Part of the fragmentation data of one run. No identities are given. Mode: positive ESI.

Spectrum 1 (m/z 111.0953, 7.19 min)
mz <- c(68.0516, 69.0471, 70.0673, 79.0012, 83.0629, 87.0070, 88.0070, 89.0047, 93.0474, 94.0682, 96.0712, 97.0126, 111.0951)
rel <- c(24, 13, 233, 29, 19, 17, 293, 34, 14, 17, 16, 151, 999)

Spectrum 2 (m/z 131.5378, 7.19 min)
mz <- c(69.0720, 86.0991, 87.0067, 88.0070, 97.0126, 115.9677)
rel <- c(47, 999, 43, 692, 292, 108)

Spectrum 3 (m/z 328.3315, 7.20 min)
mz <- c(55.0562, 56.0515, 57.0718, 67.0563, 69.0720, 79.0568, 81.0722, 82.0672, 83.0882, 93.0730, 95.0883, 228.0793, 280.3090, 282.8934, 292.3080, 310.3199)
rel <- c(121, 188, 109, 108, 144, 75, 62, 55, 75, 48, 42, 43, 151, 50, 95, 999)

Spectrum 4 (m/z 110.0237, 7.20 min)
mz <- c(68.0517, 69.0468, 72.9395, 78.0011, 87.0067, 96.0122)
rel <- c(57, 167, 53, 230, 999, 89)

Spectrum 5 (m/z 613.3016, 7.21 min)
mz <- c(55.0560, 81.0723, 95.0883, 105.0733, 107.0889, 108.0150, 119.0895, 121.1050, 126.0259, 131.0895, 133.1054, 145.1058, 157.1057, 159.1217, 183.1219, 185.1384, 187.1546, 199.1541, 208.0694, 209.1387, 227.1499, 227.1853, 319.2518, 337.2630, 462.2813, 480.2924, 498.3033, 516.3159)
rel <- c(91, 148, 108, 121, 116, 73, 107, 81, 785, 87, 109, 88, 86, 153, 76, 85, 76, 155, 143, 220, 157, 84, 176, 278, 999, 569, 359, 195)

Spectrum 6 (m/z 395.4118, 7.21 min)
mz <- c(57.0719, 58.0671, 81.0724, 84.0833, 95.0883, 123.1206, 147.0845, 256.2721, 322.3210, 378.3840, 395.4111)
rel <- c(46, 586, 215, 975, 41, 378, 60, 46, 58, 63, 999)

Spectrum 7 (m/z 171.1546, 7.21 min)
mz <- c(55.0562, 72.0466, 83.0880, 89.0737, 100.1149, 113.1108, 171.1545)
rel <- c(206, 952, 281, 825, 70, 52, 999)

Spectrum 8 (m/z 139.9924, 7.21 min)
mz <- c(57.0466, 57.9368, 58.0308, 58.0671, 71.0625, 81.0473, 83.0630, 95.0634, 98.0743, 99.0584, 108.0716, 116.9756, 122.0750)
rel <- c(69, 82, 264, 129, 75, 57, 57, 54, 999, 234, 47, 408, 368)

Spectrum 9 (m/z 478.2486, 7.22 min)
mz <- c(65.0913, 81.0723, 93.0724, 95.0882, 107.0899, 109.1048, 116.9564, 149.1007, 165.0961, 179.0756, 179.9875, 205.1285, 417.1905, 422.1204, 435.2016, 478.2471)
rel <- c(52, 120, 67, 117, 68, 60, 64, 91, 250, 179, 133, 70, 71, 76, 445, 999)

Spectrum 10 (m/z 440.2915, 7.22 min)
mz <- c(57.0355, 57.0719, 62.0621, 67.0563, 69.0720, 71.0877, 81.0724, 83.0881, 85.1038, 95.0884, 98.9872, 109.1043, 155.0152, 268.2711, 299.2671, 379.2358, 422.2788)
rel <- c(54, 213, 224, 44, 59, 135, 82, 40, 75, 96, 43, 44, 44, 92, 999, 52, 53)

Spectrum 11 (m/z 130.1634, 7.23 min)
mz <- c(57.0718, 74.0259, 74.0986, 78.0012, 87.0067, 88.1147, 113.9672, 130.1630)
rel <- c(57, 27, 72, 51, 250, 513, 49, 999)

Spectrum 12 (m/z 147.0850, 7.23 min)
mz <- c(64.9293, 91.0570, 105.9566, 117.0734, 119.0892, 123.9682, 147.0850)
rel <- c(373, 145, 53, 49, 563, 999, 545)

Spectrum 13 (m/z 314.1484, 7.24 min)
mz <- c(184.1174, 212.1137, 268.1048, 286.1163)
rel <- c(80, 146, 999, 112)

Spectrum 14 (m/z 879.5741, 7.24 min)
mz <- c(57.0354, 57.0718, 62.0622, 67.0564, 69.0720, 71.0878, 81.0724, 83.0881, 85.1039, 95.0885, 109.1043, 116.8660, 155.0155, 200.9508, 225.2283, 268.2734, 299.2673, 422.2776, 440.2898, 513.6516, 739.8134)
rel <- c(51, 225, 279, 54, 57, 143, 98, 54, 44, 93, 48, 42, 76, 45, 46, 95, 999, 365, 662, 50, 44)

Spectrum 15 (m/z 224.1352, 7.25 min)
mz <- c(56.9442, 58.0672, 60.0828, 72.9395, 77.0409, 79.0566, 91.0570, 93.0728, 95.0521, 97.9717, 103.0574, 105.0483, 113.9672, 114.9519, 119.0526, 121.0686, 131.9785, 141.9630, 155.9793, 156.9871, 159.9741, 165.0597, 177.9622, 200.9787, 224.1349)
rel <- c(91, 153, 88, 70, 29, 220, 219, 715, 34, 109, 31, 30, 400, 29, 69, 230, 69, 228, 71, 34, 259, 371, 41, 97, 999)

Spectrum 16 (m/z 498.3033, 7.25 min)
mz <- c(81.0723, 95.0885, 109.1045, 126.0256, 137.1004, 165.0961, 346.2150, 498.2968)
rel <- c(61, 49, 59, 123, 123, 999, 140, 41)

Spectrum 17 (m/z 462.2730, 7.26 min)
mz <- c(55.0560, 57.0718, 71.0876, 81.0724, 85.1037, 95.0884, 109.1045, 119.0893, 120.9700, 149.1002, 151.9302, 164.0135, 195.0098, 195.8612, 251.1134, 262.2701, 299.2672, 302.1052, 401.2176, 419.2292, 444.2594, 450.0407, 462.2720)
rel <- c(46, 114, 52, 54, 66, 83, 68, 54, 217, 149, 47, 51, 57, 44, 89, 45, 359, 40, 248, 999, 75, 48, 487)

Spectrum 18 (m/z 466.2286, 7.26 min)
mz <- c(151.0799, 208.0946, 223.1182, 251.1141)
rel <- c(55, 257, 134, 999)

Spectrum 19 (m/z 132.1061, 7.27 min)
mz <- c(69.0720, 79.0013, 86.0991, 88.0069, 89.0046, 97.0126, 98.0102, 115.9677, 117.9633)
rel <- c(56, 42, 999, 559, 300, 280, 131, 104, 57)

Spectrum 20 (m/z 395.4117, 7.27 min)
mz <- c(57.0720, 58.0671, 67.0563, 81.0725, 84.0833, 95.0884, 123.1205, 147.0853, 148.0885, 256.2710, 322.3207, 378.3816, 395.4114)
rel <- c(55, 443, 41, 146, 930, 51, 380, 111, 79, 62, 72, 39, 999)

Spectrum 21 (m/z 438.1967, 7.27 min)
mz <- c(180.0988, 208.0946, 223.1187, 251.1141)
rel <- c(42, 258, 147, 999)

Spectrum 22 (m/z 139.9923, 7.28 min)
mz <- c(57.9368, 58.0671, 70.0673, 83.0629, 87.9627, 116.9754)
rel <- c(293, 381, 68, 136, 51, 999)

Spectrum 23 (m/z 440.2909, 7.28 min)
mz <- c(57.0355, 57.0718, 62.0621, 69.0721, 71.0877, 81.0723, 83.0880, 85.1036, 95.0884, 109.1043, 155.0150, 268.2713, 299.2670, 379.2353, 422.2798)
rel <- c(46, 179, 252, 54, 114, 53, 52, 68, 110, 43, 49, 96, 999, 66, 54)

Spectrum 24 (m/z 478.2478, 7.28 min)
mz <- c(55.0561, 60.9516, 67.0564, 69.0720, 79.0567, 81.0723, 93.0726, 95.0884, 109.1043, 121.1050, 123.0839, 149.1008, 165.0957, 337.2839, 435.2055, 478.2472)
rel <- c(155, 43, 180, 143, 104, 190, 92, 168, 68, 57, 64, 175, 91, 575, 524, 999)

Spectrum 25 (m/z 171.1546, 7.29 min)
mz <- c(55.0562, 72.0466, 83.0881, 89.0736, 100.1150, 171.1543)
rel <- c(166, 996, 241, 786, 40, 999)

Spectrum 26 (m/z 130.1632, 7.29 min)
mz <- c(57.0719, 74.0986, 78.0011, 87.0067, 88.1148, 113.9672, 130.1631)
rel <- c(52, 69, 62, 285, 472, 54, 999)

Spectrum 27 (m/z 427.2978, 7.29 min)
mz <- c(60.0828, 69.0719, 81.0725, 83.0877, 85.0310, 91.0569, 93.0728, 95.0885, 105.0732, 107.0891, 109.1049, 119.0894, 121.1048, 125.0273, 131.0890, 133.1055, 135.1206, 147.1209, 149.1007, 149.1371, 153.0589, 161.1017, 161.1382, 193.0925, 233.1237, 255.2186, 409.2853, 427.2984)
rel <- c(98, 68, 227, 102, 931, 78, 173, 204, 66, 128, 78, 66, 158, 172, 76, 104, 77, 84, 999, 84, 91, 86, 95, 74, 75, 91, 649, 317)

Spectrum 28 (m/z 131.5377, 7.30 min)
mz <- c(69.0720, 86.0990, 88.0069, 89.1182, 97.0126, 115.9677)
rel <- c(47, 999, 719, 52, 338, 140)

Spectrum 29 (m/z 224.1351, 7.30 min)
mz <- c(56.9442, 58.0671, 60.0828, 72.9393, 79.0567, 91.0571, 93.0728, 95.0520, 97.9718, 105.0479, 113.9672, 119.0528, 121.0685, 131.9785, 141.9631, 155.9797, 159.9742, 165.0596, 177.9621, 200.9789, 224.1349)
rel <- c(96, 153, 84, 85, 212, 159, 677, 37, 125, 37, 453, 91, 256, 80, 260, 59, 250, 365, 37, 49, 999)

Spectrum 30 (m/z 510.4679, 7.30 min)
mz <- c(69.0720, 81.0722, 82.9039, 91.0615, 95.0883, 97.1038, 149.1008, 151.0799, 165.0962, 174.1525, 175.1171, 189.1330, 191.1127, 202.1796, 203.1500, 205.1268, 355.3115, 403.1070, 411.3763, 429.3484, 497.3264)
rel <- c(84, 67, 44, 46, 102, 56, 999, 327, 82, 45, 121, 952, 139, 51, 131, 52, 51, 49, 405, 153, 51)

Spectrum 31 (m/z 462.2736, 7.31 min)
mz <- c(57.0719, 69.0720, 71.0878, 80.0328, 81.0724, 85.1041, 95.0887, 107.0891, 119.0892, 120.0927, 120.9698, 135.0846, 149.1008, 164.0142, 176.9987, 195.0098, 299.2667, 401.2191, 419.2297, 462.2735)
rel <- c(84, 57, 56, 43, 74, 55, 81, 44, 277, 90, 150, 68, 104, 46, 43, 46, 275, 198, 999, 477)

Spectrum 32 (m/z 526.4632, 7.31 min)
mz <- c(81.0724, 93.0729, 95.0885, 119.0896, 121.1051, 149.1008, 151.0802, 189.1328, 191.1122, 197.0864, 427.3702, 463.3549)
rel <- c(118, 46, 94, 41, 81, 999, 72, 52, 56, 153, 102, 86)

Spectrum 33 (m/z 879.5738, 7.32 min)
mz <- c(57.0354, 57.0719, 62.0621, 69.0722, 71.0877, 81.0723, 85.1039, 95.0885, 268.2720, 299.0249, 299.2672, 379.2394, 422.2793, 440.2902, 513.9375, 631.3553, 870.1556)
rel <- c(48, 168, 339, 70, 156, 61, 69, 107, 117, 48, 999, 67, 508, 989, 46, 43, 48)

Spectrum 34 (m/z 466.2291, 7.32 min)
mz <- c(149.1007, 208.0946, 223.1189, 251.1142)
rel <- c(43, 216, 136, 999)

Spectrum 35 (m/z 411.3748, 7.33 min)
mz <- c(55.0561, 69.0721, 81.0723, 84.0834, 93.0728, 95.0885, 105.0729, 149.1007, 174.1089, 175.1169, 189.1333, 203.1508, 411.3727)
rel <- c(47, 117, 98, 226, 47, 77, 50, 999, 86, 230, 916, 78, 233)

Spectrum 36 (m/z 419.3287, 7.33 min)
mz <- c(57.0719, 71.0878, 85.1037, 121.0324, 127.1520, 149.0280, 359.9745, 368.2494, 389.4707)
rel <- c(540, 999, 604, 57, 85, 952, 57, 56, 59)

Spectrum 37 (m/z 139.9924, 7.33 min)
mz <- c(55.0312, 57.0702, 57.9368, 58.0672, 70.0673, 83.0628, 97.0794, 116.9755)
rel <- c(52, 42, 259, 404, 105, 175, 55, 999)

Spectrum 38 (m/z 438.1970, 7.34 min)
mz <- c(180.0987, 208.0948, 222.1108, 223.1184, 251.1142)
rel <- c(64, 318, 50, 179, 999)

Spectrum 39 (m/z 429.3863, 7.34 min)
mz <- c(69.0720, 81.0723, 93.0728, 95.0884, 105.0735, 121.1048, 149.1007, 151.0803, 174.1094, 175.1169, 189.1332, 191.1127, 203.1491, 411.3748)
rel <- c(47, 62, 60, 45, 42, 49, 999, 141, 75, 91, 599, 43, 98, 75)

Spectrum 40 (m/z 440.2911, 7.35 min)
mz <- c(57.0355, 57.0719, 62.0621, 67.0563, 71.0876, 81.0723, 83.0879, 85.1037, 95.0884, 98.9871, 155.0150, 268.2720, 299.2670, 379.2368, 422.2789)
rel <- c(43, 256, 241, 44, 161, 46, 43, 82, 71, 61, 50, 101, 999, 57, 69)

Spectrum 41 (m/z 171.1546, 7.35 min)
mz <- c(55.0561, 72.0466, 83.0881, 89.0737, 100.1151, 171.1543)
rel <- c(213, 999, 248, 834, 58, 888)

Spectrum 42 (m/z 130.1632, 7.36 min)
mz <- c(57.0719, 74.0987, 78.0011, 87.0067, 88.1148, 96.0122, 113.9672, 130.1631)
rel <- c(60, 68, 73, 356, 519, 25, 77, 999)

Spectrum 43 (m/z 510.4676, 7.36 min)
mz <- c(69.0719, 81.0722, 95.0885, 149.1008, 165.0963, 175.1171, 189.1333, 203.1494, 411.3749, 429.3865)
rel <- c(47, 43, 69, 798, 64, 75, 999, 107, 290, 81)

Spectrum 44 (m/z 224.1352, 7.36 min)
mz <- c(56.9442, 58.0671, 60.0828, 72.9394, 77.0406, 79.0567, 91.0570, 93.0728, 95.0521, 97.9719, 105.0480, 113.9673, 114.9518, 118.9464, 119.0531, 121.0685, 131.9783, 141.9630, 155.9793, 156.9875, 159.9740, 165.0597, 177.9622, 200.9787, 224.1349)
rel <- c(88, 130, 68, 80, 25, 176, 182, 579, 44, 147, 27, 544, 28, 23, 73, 240, 94, 262, 73, 29, 272, 371, 44, 81, 999)

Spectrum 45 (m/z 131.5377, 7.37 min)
mz <- c(69.0721, 79.0013, 86.0991, 88.0069, 89.1180, 97.0126, 115.9677, 116.9760)
rel <- c(59, 73, 999, 999, 64, 372, 159, 56)

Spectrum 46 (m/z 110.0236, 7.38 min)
mz <- c(78.0011, 87.0067, 96.0123)
rel <- c(214, 999, 74)

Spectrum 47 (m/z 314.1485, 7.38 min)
mz <- c(184.1176, 212.1135, 268.1050, 286.1167)
rel <- c(66, 123, 999, 109)

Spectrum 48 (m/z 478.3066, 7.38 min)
mz <- c(55.0562, 57.0717, 62.0622, 67.0564, 69.0720, 79.0567, 81.0725, 83.0882, 93.0727, 95.0884, 98.9873, 105.0732, 107.0890, 109.1047, 119.0895, 121.1047, 133.1056, 135.1209, 137.1009, 147.1210, 149.1010, 165.0961, 306.2888, 337.2838, 435.2044, 442.3601, 460.2955, 460.3642)
rel <- c(116, 53, 349, 220, 150, 131, 292, 82, 127, 226, 71, 73, 88, 138, 48, 61, 52, 53, 63, 43, 81, 148, 89, 999, 308, 44, 88, 47)

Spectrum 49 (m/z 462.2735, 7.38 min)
mz <- c(57.0719, 60.0464, 60.9482, 81.0725, 83.9125, 85.1038, 93.0727, 95.0882, 109.1054, 119.0894, 120.9694, 121.1051, 149.0999, 195.0091, 219.1471, 264.2753, 299.2674, 345.9935, 401.2174, 419.2294, 444.3436, 462.2741)
rel <- c(122, 94, 50, 68, 52, 53, 74, 86, 57, 61, 65, 58, 74, 128, 55, 65, 328, 61, 284, 999, 74, 656)

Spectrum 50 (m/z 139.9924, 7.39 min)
mz <- c(57.9368, 58.0672, 69.0724, 70.0674, 83.0629, 98.9640, 116.9755, 123.0954)
rel <- c(324, 348, 52, 105, 155, 72, 999, 65)

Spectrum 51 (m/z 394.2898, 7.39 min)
mz <- c(55.0562, 57.0719, 67.0564, 69.0721, 76.0239, 79.0565, 81.0724, 83.0880, 91.0570, 93.0728, 95.0885, 105.0730, 107.0889, 109.1046, 119.0892, 121.1050, 122.0309, 123.1207, 133.1054, 135.1208, 137.1365, 147.1216, 149.1371, 161.1375, 163.1533, 177.1693, 191.1852, 273.2669)
rel <- c(78, 57, 215, 356, 83, 167, 999, 78, 57, 321, 613, 61, 345, 394, 112, 326, 541, 211, 81, 202, 87, 59, 285, 62, 113, 74, 70, 56)

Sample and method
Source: Mus musculus
Instrument: Q Exactive
Study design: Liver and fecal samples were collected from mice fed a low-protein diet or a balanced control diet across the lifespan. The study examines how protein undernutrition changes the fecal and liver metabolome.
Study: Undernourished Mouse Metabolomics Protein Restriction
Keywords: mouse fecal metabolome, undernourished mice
